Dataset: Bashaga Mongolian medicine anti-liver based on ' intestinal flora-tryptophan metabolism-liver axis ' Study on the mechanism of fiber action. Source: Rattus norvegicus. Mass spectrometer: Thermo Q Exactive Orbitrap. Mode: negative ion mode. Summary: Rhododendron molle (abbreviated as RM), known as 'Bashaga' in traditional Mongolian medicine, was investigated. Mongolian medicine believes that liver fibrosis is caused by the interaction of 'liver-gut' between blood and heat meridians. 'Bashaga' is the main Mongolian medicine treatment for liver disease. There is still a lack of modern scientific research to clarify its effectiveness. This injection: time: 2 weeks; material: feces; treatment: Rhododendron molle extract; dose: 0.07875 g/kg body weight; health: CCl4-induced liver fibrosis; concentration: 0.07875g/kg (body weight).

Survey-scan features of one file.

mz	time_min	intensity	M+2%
360.254	9.40	9.5e4	-
216.880	9.40	8.3e4	-
152.885	9.40	7.8e4	-
168.835	9.40	7.5e4	-
325.111	9.40	6.8e4	-
136.909	9.40	5.1e4	-
218.876	9.40	4.5e4	-
112.998	9.40	4.0e4	-
413.268	9.43	4.4e5	-
336.254	9.43	4.0e5	-
459.273	9.43	3.9e5	-
667.421	9.43	3.5e5	-
583.458	9.43	3.1e5	-
150.888	9.43	2.7e5	-
525.325	9.43	1.8e5	-
129.935	9.43	9.3e4	-
477.267	9.43	9.1e4	-
258.916	9.43	6.8e4	-
148.918	9.43	6.8e4	-
532.925	9.43	4.4e4	-
389.270	9.47	3.8e5	-
409.296	9.47	1.6e5	-
463.216	9.47	1.1e5	-
551.343	9.47	1.0e5	-
399.267	9.47	1.0e5	-
421.332	9.47	7.2e4	-
326.903	9.47	6.7e4	-
194.924	9.47	5.9e4	-
405.301	9.47	5.6e4	-
187.860	9.47	3.4e4	-
143.864	9.47	3.1e4	-
157.862	9.47	3.1e4	-
145.930	9.47	3.1e4	-
312.254	9.50	2.5e5	-
146.922	9.50	1.4e5	-
647.362	9.50	1.4e5	-
173.925	9.50	1.2e5	-
245.895	9.50	1.1e5	-
293.248	9.50	1.0e5	-
234.820	9.50	7.9e4	-
356.281	9.50	6.3e4	-
163.896	9.50	5.6e4	-
541.318	9.50	5.3e4	-
415.317	9.50	5.0e4	-
362.875	9.50	4.3e4	-
624.425	9.50	4.2e4	-
125.872	9.50	3.7e4	-
336.859	9.50	3.2e4	-
226.909	9.50	3.2e4	-
219.845	9.50	3.1e4	-
224.803	9.50	3.0e4	-
207.102	9.50	2.7e4	-
521.333	9.54	4.0e5	-
257.212	9.54	3.9e5	-
473.327	9.54	3.0e5	-
342.114	9.54	2.3e5	-
401.270	9.54	2.3e5	-
501.319	9.54	1.2e5	-
447.348	9.54	1.1e5	-
535.400	9.54	1.1e5	-
489.322	9.54	8.9e4	-
332.085	9.54	7.5e4	-
469.257	9.54	7.5e4	-
485.327	9.54	6.5e4	-
591.319	9.54	6.2e4	-
526.328	9.54	6.0e4	-
627.484	9.54	5.1e4	-
235.926	9.54	4.8e4	-
506.324	9.54	4.7e4	-
714.470	9.54	4.6e4	-
326.188	9.54	4.3e4	-
353.200	9.54	3.6e4	-
499.309	9.58	7.8e4	-
479.320	9.58	4.4e4	-
493.354	9.58	4.0e4	-
215.001	9.58	3.3e4	-
416.143	9.61	5.8e5	30
426.172	9.61	4.3e5	-
482.146	9.61	2.9e5	-
445.174	9.61	2.6e5	-
443.174	9.61	2.2e5	-
473.364	9.61	1.6e5	-
458.085	9.61	1.6e5	-
460.082	9.61	1.5e5	-
395.174	9.61	1.4e5	-
457.333	9.61	1.2e5	-
413.164	9.61	1.1e5	-
442.166	9.61	7.1e4	-
471.310	9.61	4.8e4	-
190.014	9.61	2.9e4	-
162.913	9.61	2.8e4	-
325.275	9.65	4.8e5	-
585.352	9.65	1.7e5	-
559.400	9.65	1.5e5	-
636.349	9.65	1.3e5	-
640.292	9.65	1.3e5	-
511.343	9.65	1.2e5	-
437.327	9.65	9.9e4	-
447.312	9.65	9.7e4	-
558.334	9.65	6.3e4	-
557.315	9.65	6.2e4	-
508.340	9.65	5.4e4	-
475.379	9.65	4.8e4	-
122.893	9.65	4.7e4	-
411.881	9.65	4.2e4	-
796.534	9.65	4.2e4	-
349.275	9.65	4.0e4	-
384.356	9.65	3.7e4	-
651.424	9.65	3.5e4	-
117.018	9.65	2.7e4	-
458.422	9.68	2.6e5	-
388.307	9.68	2.1e5	-
586.505	9.68	7.5e4	-
394.891	9.68	7.2e4	-
573.415	9.68	6.7e4	-
968.590	9.68	5.2e4	-
177.091	9.68	2.8e4	-
313.111	9.72	2.8e5	-
467.314	9.72	2.3e5	-
321.243	9.72	2.0e5	-
419.317	9.72	1.5e5	-
605.442	9.72	1.3e5	-
439.247	9.72	1.3e5	-
494.334	9.72	9.8e4	-
398.089	9.72	5.2e4	-
265.133	9.72	4.9e4	-
604.498	9.72	3.4e4	-
118.926	9.75	2.6e5	-
356.206	9.75	2.3e5	-
350.270	9.75	2.2e5	-
333.135	9.75	2.2e5	-
354.150	9.75	2.2e5	-
407.202	9.75	1.5e5	-
356.281	9.75	1.3e5	-
146.922	9.75	1.1e5	-
370.145	9.75	9.7e4	-
523.306	9.75	9.3e4	-
571.400	9.75	5.2e4	-
365.073	9.75	5.1e4	-
689.535	9.75	5.1e4	-
341.269	9.75	5.0e4	-
405.066	9.75	4.3e4	-
401.123	9.75	4.1e4	-
467.299	9.75	2.9e4	-
475.343	9.79	5.6e5	-
418.296	9.79	5.2e5	-
595.385	9.79	3.0e5	-
398.291	9.79	2.7e5	-
350.125	9.79	2.1e5	-
352.286	9.79	1.3e5	-
463.343	9.79	1.0e5	-
351.127	9.79	8.6e4	-
451.355	9.79	7.8e4	-
532.302	9.79	6.9e4	-
521.333	9.83	5.0e5	-
459.312	9.83	1.9e5	-
671.365	9.83	1.8e5	-
326.270	9.83	1.2e5	-
538.324	9.83	9.0e4	-
474.367	9.83	7.8e4	-
417.301	9.83	4.8e4	-
485.294	9.83	4.8e4	-
285.244	9.83	4.4e4	-
413.306	9.86	4.9e5	-
655.338	9.86	2.4e5	-
283.228	9.86	1.6e5	-
638.348	9.86	1.2e5	-
134.896	9.86	1.2e5	-
369.210	9.86	5.8e4	-
511.305	9.86	4.9e4	-
260.916	9.86	4.7e4	-
411.185	9.86	4.4e4	-
587.508	9.86	3.4e4	-
425.258	9.86	3.1e4	-
129.975	9.90	2.9e5	-
498.344	9.90	2.0e5	-
471.325	9.90	1.4e5	-
535.273	9.90	1.1e5	-
481.354	9.90	1.0e5	-
384.161	9.90	8.1e4	-
538.422	9.90	5.9e4	-
396.891	9.90	5.6e4	-
362.270	9.90	4.8e4	-
374.132	9.90	4.3e4	-
119.906	9.90	4.3e4	-
229.916	9.90	4.1e4	-
398.213	9.90	3.9e4	-
673.540	9.93	8.5e4	-
435.312	9.93	8.4e4	-
489.231	9.93	4.4e4	-
425.283	9.93	3.8e4	-
503.338	9.93	2.8e4	-
440.136	9.93	2.7e4	-
433.332	9.97	4.7e5	-
447.348	9.97	2.3e5	-
313.275	9.97	1.6e5	-
411.348	9.97	5.4e4	-
427.283	10.00	5.9e5	7
473.289	10.00	5.2e5	-
490.279	10.00	3.4e5	-
